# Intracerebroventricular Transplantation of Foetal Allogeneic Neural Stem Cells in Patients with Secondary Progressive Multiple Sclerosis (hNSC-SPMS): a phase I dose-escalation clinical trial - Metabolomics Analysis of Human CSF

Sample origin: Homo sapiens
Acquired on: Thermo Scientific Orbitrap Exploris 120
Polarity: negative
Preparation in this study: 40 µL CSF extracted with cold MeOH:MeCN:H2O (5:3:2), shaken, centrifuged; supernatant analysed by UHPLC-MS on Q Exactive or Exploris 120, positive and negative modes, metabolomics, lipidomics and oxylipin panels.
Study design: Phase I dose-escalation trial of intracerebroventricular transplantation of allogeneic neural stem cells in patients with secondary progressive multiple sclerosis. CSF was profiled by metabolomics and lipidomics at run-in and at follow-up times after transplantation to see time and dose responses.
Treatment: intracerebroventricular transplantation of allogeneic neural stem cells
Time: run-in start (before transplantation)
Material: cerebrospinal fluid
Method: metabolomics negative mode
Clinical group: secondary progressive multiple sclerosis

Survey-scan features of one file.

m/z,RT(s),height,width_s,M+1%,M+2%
158.939,37,1.3e5,1,-,-
220.953,37,1.0e5,2,-,-
201.071,37,1.0e5,5,-,-
154.919,37,6.2e5,3,-,-
180.901,37,2.6e5,3,-,-
128.035,37,1.9e5,2,-,-
543.159,37,1.7e5,2,-,-
304.079,37,1.1e5,2,-,-
146.046,37,3.1e5,3,-,-
207.015,37,1.8e5,3,-,-
98.967,37,1.7e5,3,-,-
175.014,37,1.4e5,3,-,-
189.040,37,1.4e5,2,-,-
209.013,37,1.2e5,3,-,-
220.916,37,9.1e4,3,-,-
192.059,37,7.0e4,2,-,-
85.029,37,1.2e6,4,-,-
133.014,37,5.5e5,3,-,-
209.030,37,4.6e5,3,-,-
174.041,37,4.5e5,3,-,-
241.012,37,4.1e5,3,-,-
195.811,37,3.7e5,3,-,-
197.808,37,3.5e5,3,-,-
599.194,37,3.0e5,5,-,-
204.034,37,2.0e5,3,-,-
646.131,37,2.0e5,3,-,-
78.959,37,1.6e5,3,-,-
152.996,37,1.1e5,3,-,-
118.999,37,8.8e4,3,-,-
274.104,38,1.5e6,3,14,-
497.093,38,9.0e5,5,-,-
267.072,38,7.6e5,2,13,-
571.112,38,5.8e5,4,-,-
231.099,38,5.7e5,3,-,-
88.988,38,4.0e5,2,-,-
558.168,38,3.8e5,3,-,-
285.911,38,3.7e5,4,-,-
645.130,38,2.9e5,5,-,-
365.246,38,2.5e5,4,-,-
259.013,38,2.5e5,3,-,-
